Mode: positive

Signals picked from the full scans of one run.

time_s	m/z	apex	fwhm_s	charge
4	282.910	2.8e3	4	1
5	232.927	6.3e3	2	-
6	177.955	3.2e3	3	-
7	216.089	2.7e3	3	-
7	165.047	3.6e3	15	-
8	255.000	4.1e3	4	-
8	282.907	3.0e3	2	-
9	307.907	2.6e3	6	-
10	218.154	1.1e4	8	-
10	232.930	6.1e3	6	-
11	263.932	2.8e3	6	-
11	291.964	3.4e3	6	-
11	260.925	2.5e3	14	-
12	218.151	1.1e4	4	-
12	220.169	3.2e3	9	-
12	232.927	6.4e3	5	-
13	242.002	2.8e3	3	1
13	231.907	3.7e3	1	-
14	282.910	3.0e3	8	-
14	216.086	2.5e3	5	-
14	298.041	5.1e3	3	-
14	232.930	6.8e3	4	-
15	254.997	4.6e3	2	-
15	231.910	4.3e3	3	-
15	241.999	2.8e3	2	-
16	98.962	9.3e3	2	-
16	156.991	6.4e3	1	-
16	230.893	5.0e3	4	-
16	100.956	3.6e3	2	-
16	115.963	3.2e3	2	-
16	230.889	4.3e3	16	-
16	278.939	2.4e3	10	-
16	271.916	4.6e3	12	-
16	177.955	2.9e3	2	-
17	295.123	3.1e3	2	-
17	263.928	2.7e3	6	-
17	297.117	2.3e3	2	-
17	203.223	6.9e3	3	-
17	146.166	5.7e3	2	1
18	129.138	7.9e3	2	1
18	112.111	5.8e3	2	-
18	337.132	2.4e3	2	-
18	204.047	1.3e4	2	1
18	177.571	4.2e3	2	-
18	292.979	3.3e3	2	-
18	302.039	2.0e4	1	-
18	239.969	2.0e4	2	-
18	82.014	1.9e4	2	1
18	198.941	1.7e4	2	-
18	225.991	1.6e4	1	-
18	224.992	1.4e4	2	-
18	100.548	1.0e4	2	-
18	341.104	7.1e3	2	-
18	186.036	6.5e3	2	-
18	216.953	6.2e3	2	-
18	323.094	5.6e3	2	1
18	318.028	5.2e3	1	1
18	168.566	5.1e3	2	-
18	126.998	4.9e3	1	-
18	164.067	4.9e3	2	-
18	168.025	4.2e3	2	-
18	300.078	4.1e3	2	-
18	159.561	3.1e3	1	-
18	73.531	3.0e3	2	-
18	82.537	2.8e3	2	-
18	371.959	2.7e3	2	-
18	100.025	2.3e3	1	-
19	171.150	1.0e4	3	-
19	298.189	8.0e3	2	-
19	424.898	1.0e4	1	-
19	420.972	8.7e3	1	-
19	236.907	7.4e3	1	-
20	327.056	1.8e4	1	-
20	546.991	1.5e4	2	-
20	440.871	1.4e4	1	-
20	494.978	1.4e4	1	-
20	456.845	1.2e4	1	-
20	200.041	1.0e4	2	-
20	524.837	7.2e3	1	-
20	630.956	7.0e3	1	-
20	660.810	6.6e3	1	-
20	189.161	6.5e3	2	-
20	592.823	6.4e3	1	-
20	508.862	6.3e3	1	-
20	322.870	6.3e3	1	-
20	644.835	5.7e3	2	-
20	646.930	5.5e3	1	-
20	472.823	5.5e3	1	-
20	361.001	5.4e3	1	-
20	540.812	5.0e3	1	-
20	676.789	4.8e3	1	-
20	209.049	4.2e3	1	-
20	388.860	3.8e3	1	-
20	178.059	3.8e3	2	-
20	492.885	3.3e3	2	-
20	193.036	2.9e3	1	-
20	90.976	2.8e3	2	-
20	780.813	2.6e3	1	-
20	864.778	2.5e3	1	-
20	326.889	2.1e4	1	-
20	734.817	2.0e4	1	-
20	158.965	2.0e4	2	-
20	514.880	1.8e4	1	-
20	782.738	1.6e4	1	-
20	578.942	1.6e4	1	-
20	850.725	1.6e4	1	-
20	714.748	1.5e4	1	-
20	902.738	1.5e4	1	-
20	336.845	1.4e4	2	-
20	412.850	1.4e4	1	-
20	464.865	1.3e4	1	-
20	582.868	1.3e4	1	-
20	106.950	1.2e4	1	-
20	886.765	1.2e4	1	-
20	374.975	1.1e4	1	-
20	430.917	9.6e3	1	-
20	510.951	9.1e3	1	-
20	358.837	8.8e3	1	-
20	632.790	8.2e3	1	-
20	428.824	7.9e3	1	-
20	650.856	7.8e3	1	-
20	371.032	7.1e3	1	-
20	310.915	6.8e3	1	-
20	684.800	6.3e3	1	-
20	351.992	4.4e3	1	-
20	571.929	3.4e3	1	-
20	498.905	3.2e3	1	-
20	566.893	2.9e3	1	-
20	355.062	2.4e3	1	-
20	219.083	1.8e4	1	-
20	387.009	1.0e4	1	-
20	197.101	4.7e3	2	-
20	179.092	2.5e3	2	-
21	196.878	1.3e4	1	-
21	212.853	7.5e3	1	-
21	213.076	7.3e3	1	-
21	203.933	1.2e4	1	-
21	180.904	1.0e4	2	-
21	459.040	9.4e3	1	-
21	164.930	4.0e3	1	-
21	187.957	2.6e3	1	-
21	156.077	2.0e4	1	-
21	316.987	1.7e4	1	-
21	110.071	1.5e4	1	-
21	443.065	1.2e4	1	-
21	238.046	1.0e4	2	-
21	427.092	9.3e3	2	-
21	347.089	9.2e3	1	-
21	290.149	6.5e3	2	-
21	305.920	6.2e3	2	-
21	353.053	6.1e3	1	-
21	195.003	3.8e3	2	-
21	246.183	3.7e3	3	-
21	169.059	3.6e3	1	-
21	189.136	3.3e3	1	-
21	358.124	3.3e3	1	-
21	401.144	2.9e3	1	-
21	331.117	2.8e3	1	-
21	155.043	2.8e3	1	-
21	162.958	2.5e3	1	-
21	151.048	2.5e3	1	-
21	590.062	2.4e3	1	-
22	241.032	2.0e4	2	-
22	291.133	1.4e4	1	-
22	430.017	1.2e4	1	-
22	320.978	1.2e4	2	-
22	467.974	9.2e3	1	-
22	305.003	8.6e3	2	-
22	451.997	8.3e3	1	-
22	445.990	7.9e3	2	-
22	125.000	6.0e3	1	-
22	414.003	5.7e3	2	-
22	164.010	5.4e3	1	-
22	336.951	5.1e3	2	-
22	483.949	4.8e3	2	-
22	288.986	3.8e3	1	-
22	329.006	2.4e3	2	-
22	324.049	1.9e4	3	1
22	340.023	1.2e4	2	-
22	84.044	1.0e4	1	-
22	313.052	7.6e3	2	-
22	362.006	7.4e3	2	-
22	159.077	6.1e3	1	-
22	269.042	5.7e3	2	-
22	276.157	4.7e3	2	-
22	102.056	4.1e3	2	-
22	257.007	3.4e3	2	-
22	549.051	3.3e3	2	-
22	533.082	3.1e3	2	-
22	335.075	2.9e3	1	-
22	357.060	2.6e3	2	-
22	192.025	3.3e3	3	-
22	485.067	2.7e3	1	-
22	80.974	2.4e3	2	-
22	284.054	7.5e3	2	-
22	730.244	4.4e3	2	1
22	292.104	3.7e3	3	-
22	129.065	3.0e3	2	-
22	501.046	2.4e3	2	-
23	146.117	1.9e4	2	-
